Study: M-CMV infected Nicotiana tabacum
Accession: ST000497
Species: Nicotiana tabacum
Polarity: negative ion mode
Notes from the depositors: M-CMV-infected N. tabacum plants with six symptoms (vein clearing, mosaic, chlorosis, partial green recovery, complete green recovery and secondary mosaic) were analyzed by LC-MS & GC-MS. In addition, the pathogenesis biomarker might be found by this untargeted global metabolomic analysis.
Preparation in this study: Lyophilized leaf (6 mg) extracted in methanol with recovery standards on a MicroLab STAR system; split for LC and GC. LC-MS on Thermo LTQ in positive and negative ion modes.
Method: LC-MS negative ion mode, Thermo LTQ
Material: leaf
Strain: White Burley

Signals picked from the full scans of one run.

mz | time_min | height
92.3 | 3.30 | 1.1e4
805.4 | 3.32 | 1.1e4
837.3 | 3.33 | 1.0e4
821.3 | 3.36 | 2.0e4
417.3 | 3.38 | 1.5e4
819.3 | 3.43 | 9.6e3
449.3 | 3.45 | 4.7e4
837.2 | 3.46 | 1.7e4
454.8 | 3.47 | 2.2e5
411.1 | 3.47 | 9.6e4
912.1 | 3.47 | 1.6e4
220.9 | 3.47 | 1.6e4
518.0 | 3.47 | 1.1e4
454.2 | 3.47 | 2.1e4
601.1 | 3.51 | 8.8e3
647.1 | 3.53 | 9.9e3
625.2 | 3.53 | 9.6e3
299.2 | 3.55 | 4.0e4
220.9 | 3.55 | 1.2e4
884.4 | 3.55 | 1.1e4
490.5 | 3.59 | 1.2e4
431.3 | 3.59 | 8.9e3
299.3 | 3.60 | 1.2e4
239.1 | 3.60 | 9.5e3
535.2 | 3.61 | 1.6e4
413.3 | 3.64 | 5.6e4
456.8 | 3.64 | 3.1e4
431.4 | 3.65 | 2.8e4
821.4 | 3.66 | 1.3e5
481.3 | 3.71 | 2.0e4
884.4 | 3.72 | 1.9e4
463.3 | 3.72 | 8.6e3
92.3 | 3.73 | 1.2e4
803.3 | 3.75 | 1.5e4
819.3 | 3.77 | 1.2e4
415.3 | 3.80 | 2.1e4
852.4 | 3.80 | 1.5e4
821.2 | 3.81 | 8.5e3
835.4 | 3.82 | 1.5e5
341.2 | 3.82 | 8.2e3
179.0 | 3.85 | 3.6e4
369.1 | 3.86 | 8.5e4
739.1 | 3.86 | 1.2e4
412.6 | 3.86 | 1.1e4
285.2 | 3.87 | 8.9e3
587.0 | 3.89 | 8.3e3
481.2 | 3.94 | 1.9e4
357.2 | 3.96 | 1.1e4
92.3 | 3.98 | 1.1e4
837.3 | 3.98 | 8.0e3
819.3 | 3.99 | 4.4e4
369.1 | 3.99 | 2.8e4
371.3 | 4.03 | 8.2e4
285.2 | 4.07 | 1.3e4
242.2 | 4.07 | 3.7e4
472.4 | 4.13 | 8.1e3
913.3 | 4.14 | 7.7e3
158.1 | 4.16 | 2.2e6
157.4 | 4.16 | 3.6e5
805.4 | 4.16 | 2.4e4
317.1 | 4.16 | 9.1e3
156.3 | 4.17 | 6.3e4
327.2 | 4.17 | 1.2e6
655.0 | 4.17 | 5.1e4
92.9 | 4.17 | 4.5e4
155.4 | 4.17 | 1.5e4
349.2 | 4.17 | 1.3e4
363.1 | 4.17 | 8.6e3
107.0 | 4.18 | 9.5e3
92.3 | 4.20 | 1.1e4
819.4 | 4.25 | 9.0e3
327.2 | 4.27 | 4.0e4
821.3 | 4.27 | 1.2e4
835.4 | 4.28 | 1.4e4
92.2 | 4.36 | 7.8e3
329.3 | 4.40 | 2.9e5
671.6 | 4.42 | 9.8e3
803.4 | 4.43 | 1.5e5
92.3 | 4.44 | 1.1e4
353.3 | 4.46 | 6.2e4
329.3 | 4.46 | 3.7e4
482.9 | 4.47 | 9.4e3
456.5 | 4.51 | 7.7e3
311.2 | 4.54 | 2.6e4
325.3 | 4.56 | 1.1e4
329.4 | 4.56 | 8.7e3
769.5 | 4.60 | 1.3e4
501.4 | 4.63 | 8.7e3
579.4 | 4.63 | 8.3e3
309.1 | 4.67 | 2.7e4
747.4 | 4.68 | 9.4e3
453.3 | 4.70 | 3.6e4
715.1 | 4.73 | 1.1e4
187.1 | 4.73 | 8.8e3
293.2 | 4.76 | 2.7e5
377.0 | 4.76 | 1.2e4
587.1 | 4.76 | 9.8e3
569.1 | 4.76 | 9.1e3
447.3 | 4.84 | 1.9e4
381.2 | 4.86 | 1.4e4
521.4 | 4.88 | 8.4e3
483.1 | 4.89 | 2.6e4
505.5 | 4.89 | 8.2e3
309.3 | 4.89 | 5.8e4
197.1 | 4.89 | 3.4e4
423.4 | 4.90 | 1.2e4
381.2 | 4.91 | 8.3e3
397.3 | 4.92 | 4.5e4
440.8 | 4.92 | 4.3e4
667.5 | 4.92 | 1.3e4
309.3 | 4.92 | 7.4e4
503.4 | 4.93 | 1.8e4
291.3 | 4.95 | 3.0e4
751.1 | 4.95 | 1.1e4
277.2 | 4.95 | 1.0e4
263.3 | 4.96 | 1.4e4
715.2 | 4.96 | 1.2e4
437.3 | 4.96 | 8.0e3
265.1 | 4.97 | 2.4e4
190.3 | 4.99 | 8.9e5
936.5 | 4.99 | 3.7e4
226.3 | 4.99 | 1.5e4
189.3 | 5.00 | 1.2e5
188.3 | 5.00 | 1.6e4
291.3 | 5.00 | 1.6e4
323.3 | 5.00 | 8.7e3
171.2 | 5.01 | 1.2e4
505.4 | 5.03 | 2.7e4
309.3 | 5.03 | 1.9e4
381.9 | 5.03 | 1.5e4
337.2 | 5.04 | 2.1e5
380.6 | 5.04 | 8.1e4
428.7 | 5.04 | 1.7e4
292.1 | 5.04 | 1.1e4
421.0 | 5.04 | 9.8e3
307.3 | 5.04 | 9.8e3
250.3 | 5.04 | 8.8e3
697.1 | 5.04 | 8.5e3
311.4 | 5.05 | 2.8e4
365.3 | 5.05 | 2.4e4
485.4 | 5.06 | 3.2e4
277.3 | 5.06 | 1.4e4
424.5 | 5.07 | 9.7e3
523.3 | 5.07 | 8.4e3
447.3 | 5.09 | 2.3e4
483.2 | 5.09 | 1.2e4
437.3 | 5.10 | 1.7e4
267.2 | 5.10 | 8.4e3
365.2 | 5.11 | 3.4e4
321.2 | 5.11 | 1.4e4
645.5 | 5.11 | 9.4e3
269.3 | 5.12 | 1.1e4
383.1 | 5.12 | 1.1e4
194.1 | 5.12 | 9.1e3
291.3 | 5.13 | 2.0e5
529.3 | 5.13 | 1.1e4
293.3 | 5.13 | 3.1e5
315.4 | 5.14 | 2.4e4
277.2 | 5.14 | 1.5e4
649.5 | 5.14 | 1.1e4
185.1 | 5.15 | 2.4e4
313.3 | 5.15 | 1.3e4
607.1 | 5.16 | 1.4e4
699.2 | 5.17 | 7.8e3
315.3 | 5.18 | 3.6e4
381.3 | 5.18 | 8.6e3
321.2 | 5.20 | 1.5e5
263.3 | 5.20 | 1.4e4
593.2 | 5.20 | 1.4e4
293.3 | 5.21 | 4.9e4
456.7 | 5.21 | 4.1e4
635.2 | 5.21 | 3.8e4
412.9 | 5.21 | 1.9e4
634.5 | 5.21 | 1.1e4
383.2 | 5.21 | 8.3e3
295.3 | 5.21 | 8.1e4
815.7 | 5.21 | 5.5e4
775.5 | 5.21 | 2.0e4
311.4 | 5.21 | 1.5e4
277.3 | 5.21 | 8.9e3
343.4 | 5.21 | 8.4e3
633.1 | 5.22 | 1.8e4
319.2 | 5.23 | 3.8e4
487.4 | 5.24 | 2.5e4
817.7 | 5.24 | 1.4e4
222.4 | 5.24 | 9.8e3
621.1 | 5.25 | 1.4e5
199.1 | 5.25 | 1.1e5
295.3 | 5.27 | 8.2e4
92.3 | 5.27 | 1.3e4
337.2 | 5.27 | 1.1e4
297.3 | 5.28 | 7.1e4
816.7 | 5.28 | 2.4e4
385.3 | 5.28 | 2.1e4
277.3 | 5.28 | 5.7e4
339.0 | 5.28 | 1.7e4
593.1 | 5.28 | 1.5e4
307.3 | 5.28 | 1.2e4
249.2 | 5.29 | 3.1e4
663.2 | 5.29 | 1.4e4
265.3 | 5.30 | 1.7e5
326.9 | 5.30 | 5.6e4
299.4 | 5.30 | 2.2e4
365.4 | 5.30 | 1.3e4
321.2 | 5.31 | 6.1e4
900.9 | 5.31 | 1.8e4
675.3 | 5.31 | 1.6e4
359.1 | 5.31 | 1.4e4
399.1 | 5.31 | 9.3e3
932.9 | 5.31 | 9.2e3
357.1 | 5.31 | 7.9e3
635.2 | 5.31 | 3.5e5
352.9 | 5.31 | 1.1e4
551.2 | 5.31 | 7.8e3
213.2 | 5.33 | 8.9e6
793.7 | 5.33 | 3.2e4
429.1 | 5.33 | 2.2e4
258.9 | 5.33 | 1.5e4
425.6 | 5.33 | 1.2e4
913.4 | 5.34 | 6.6e4
291.4 | 5.34 | 8.1e3
112.0 | 5.34 | 4.8e4
355.1 | 5.34 | 1.8e4
676.8 | 5.34 | 1.2e4
593.2 | 5.35 | 3.8e4
677.2 | 5.36 | 4.9e4
988.8 | 5.36 | 9.4e3
311.3 | 5.37 | 1.8e5
373.0 | 5.37 | 6.4e4
372.3 | 5.37 | 2.3e4
642.6 | 5.37 | 1.3e4
309.4 | 5.37 | 1.3e4
613.4 | 5.37 | 8.0e3
395.1 | 5.37 | 7.8e3
657.6 | 5.37 | 4.9e4
577.4 | 5.37 | 4.8e4
235.2 | 5.37 | 1.5e4
627.5 | 5.37 | 1.1e4
269.4 | 5.38 | 1.5e4
431.3 | 5.39 | 5.4e4
914.5 | 5.39 | 3.2e4
647.5 | 5.39 | 2.8e4
593.4 | 5.39 | 2.5e4
641.5 | 5.39 | 2.2e4
321.3 | 5.39 | 1.4e4
239.3 | 5.39 | 7.8e3
254.4 | 5.40 | 3.2e6
505.4 | 5.40 | 5.0e4
508.6 | 5.40 | 3.9e4
353.3 | 5.40 | 1.4e4
253.5 | 5.40 | 3.4e5
227.2 | 5.41 | 1.7e5
655.6 | 5.41 | 4.7e4
635.0 | 5.41 | 2.2e4
392.8 | 5.41 | 7.9e3
277.3 | 5.42 | 4.1e5
934.9 | 5.42 | 2.3e4
221.3 | 5.42 | 9.2e3
325.3 | 5.43 | 2.5e5
386.9 | 5.43 | 9.0e4
669.6 | 5.43 | 5.4e4
656.7 | 5.43 | 2.0e4
595.4 | 5.43 | 1.3e4
295.4 | 5.43 | 1.2e4
663.0 | 5.43 | 1.2e4
386.1 | 5.43 | 1.0e4
334.5 | 5.43 | 8.1e3
293.4 | 5.44 | 2.6e4
379.5 | 5.44 | 1.7e4
184.1 | 5.44 | 1.3e4
681.6 | 5.45 | 1.2e4
244.3 | 5.45 | 1.1e4
253.4 | 5.46 | 5.9e4
485.3 | 5.46 | 5.3e4
752.4 | 5.46 | 2.2e4
301.4 | 5.46 | 1.4e4
957.4 | 5.46 | 8.4e3
271.4 | 5.47 | 4.1e4
775.3 | 5.47 | 3.4e4
242.3 | 5.47 | 1.6e4
653.6 | 5.47 | 1.4e4
157.2 | 5.47 | 1.2e4
952.8 | 5.47 | 9.1e3
433.4 | 5.47 | 5.2e4
507.5 | 5.47 | 2.6e4
695.6 | 5.47 | 1.5e4
935.4 | 5.48 | 3.1e5
751.4 | 5.48 | 4.6e4
645.8 | 5.48 | 1.9e4
297.4 | 5.48 | 1.9e4
269.4 | 5.48 | 1.6e4
481.5 | 5.49 | 1.7e5
241.3 | 5.49 | 6.2e4
923.7 | 5.49 | 2.9e4
329.3 | 5.49 | 8.5e3
106.9 | 5.50 | 1.7e4
343.1 | 5.50 | 1.2e4
671.9 | 5.50 | 7.7e3
279.3 | 5.50 | 1.7e5
339.3 | 5.50 | 1.1e5
401.0 | 5.50 | 3.8e4
291.4 | 5.50 | 9.6e3
670.8 | 5.50 | 9.4e3
555.5 | 5.51 | 4.8e4
837.5 | 5.51 | 1.3e4
922.7 | 5.51 | 1.1e4
411.6 | 5.51 | 9.2e3
400.3 | 5.51 | 9.2e3
675.4 | 5.52 | 1.8e5
253.3 | 5.52 | 7.6e4
920.6 | 5.52 | 1.1e4
205.2 | 5.52 | 6.1e4
485.5 | 5.52 | 9.5e3
571.5 | 5.53 | 5.7e4
373.2 | 5.53 | 1.8e4
750.8 | 5.53 | 1.2e4
267.4 | 5.53 | 1.1e4
765.6 | 5.53 | 1.1e4
392.9 | 5.53 | 1.0e4
666.8 | 5.53 | 8.7e3
305.2 | 5.54 | 5.9e5
331.4 | 5.54 | 3.1e5
712.6 | 5.54 | 5.0e4
683.6 | 5.54 | 2.2e4
372.5 | 5.54 | 8.8e3
483.4 | 5.54 | 6.5e4
409.4 | 5.54 | 4.3e4
489.3 | 5.54 | 3.1e4
461.5 | 5.54 | 1.1e4
675.3 | 5.55 | 2.4e5
286.6 | 5.55 | 4.4e4
285.5 | 5.55 | 1.2e4
697.6 | 5.56 | 1.2e4
841.7 | 5.56 | 1.2e4
301.3 | 5.57 | 1.9e4
255.3 | 5.57 | 2.1e6
473.4 | 5.57 | 4.9e5
534.7 | 5.57 | 1.7e5
533.9 | 5.57 | 2.6e4
804.8 | 5.57 | 2.2e4
396.4 | 5.57 | 1.4e4
818.1 | 5.57 | 9.8e3
397.5 | 5.57 | 8.7e3
774.3 | 5.57 | 8.3e3
915.5 | 5.58 | 5.9e4
509.5 | 5.58 | 2.4e4
918.5 | 5.58 | 1.7e4
875.9 | 5.58 | 1.1e4
186.1 | 5.59 | 3.6e4
745.7 | 5.59 | 1.0e4
831.7 | 5.59 | 8.0e4
513.2 | 5.59 | 6.8e4
495.4 | 5.60 | 1.1e4
352.6 | 5.60 | 8.8e3
400.7 | 5.61 | 8.6e3
281.4 | 5.61 | 5.2e5
592.1 | 5.61 | 8.8e3
833.7 | 5.63 | 5.1e4
677.4 | 5.63 | 2.3e4
953.5 | 5.63 | 1.7e4
741.3 | 5.63 | 1.3e4
437.4 | 5.63 | 1.0e4
513.3 | 5.64 | 8.5e4
443.3 | 5.64 | 1.0e4
349.0 | 5.65 | 8.5e4
499.5 | 5.65 | 4.2e4
347.5 | 5.65 | 3.7e4
299.4 | 5.65 | 1.5e4
380.1 | 5.65 | 1.5e4
302.6 | 5.65 | 8.7e3
709.6 | 5.66 | 1.7e4
476.6 | 5.66 | 1.1e4
254.7 | 5.66 | 1.1e4
727.5 | 5.66 | 9.4e3
471.5 | 5.66 | 8.1e3
379.5 | 5.66 | 7.8e3
219.2 | 5.66 | 1.2e5
336.5 | 5.68 | 1.0e5
412.0 | 5.68 | 6.1e4
269.4 | 5.68 | 4.2e4
485.5 | 5.68 | 3.1e4
398.0 | 5.68 | 2.9e4
677.4 | 5.68 | 1.9e4
937.5 | 5.69 | 7.9e4
647.8 | 5.69 | 1.0e4
816.6 | 5.69 | 9.8e3
723.3 | 5.69 | 8.7e3
774.3 | 5.69 | 1.4e5
936.9 | 5.69 | 1.8e4
779.4 | 5.70 | 7.9e3
715.2 | 5.70 | 7.8e3
819.8 | 5.71 | 2.5e4
499.5 | 5.71 | 5.7e4
646.8 | 5.71 | 1.6e4
406.6 | 5.71 | 1.5e4
773.3 | 5.72 | 3.2e5
777.4 | 5.72 | 2.6e4
339.5 | 5.72 | 1.4e4
512.8 | 5.72 | 7.7e3
939.6 | 5.73 | 3.9e4
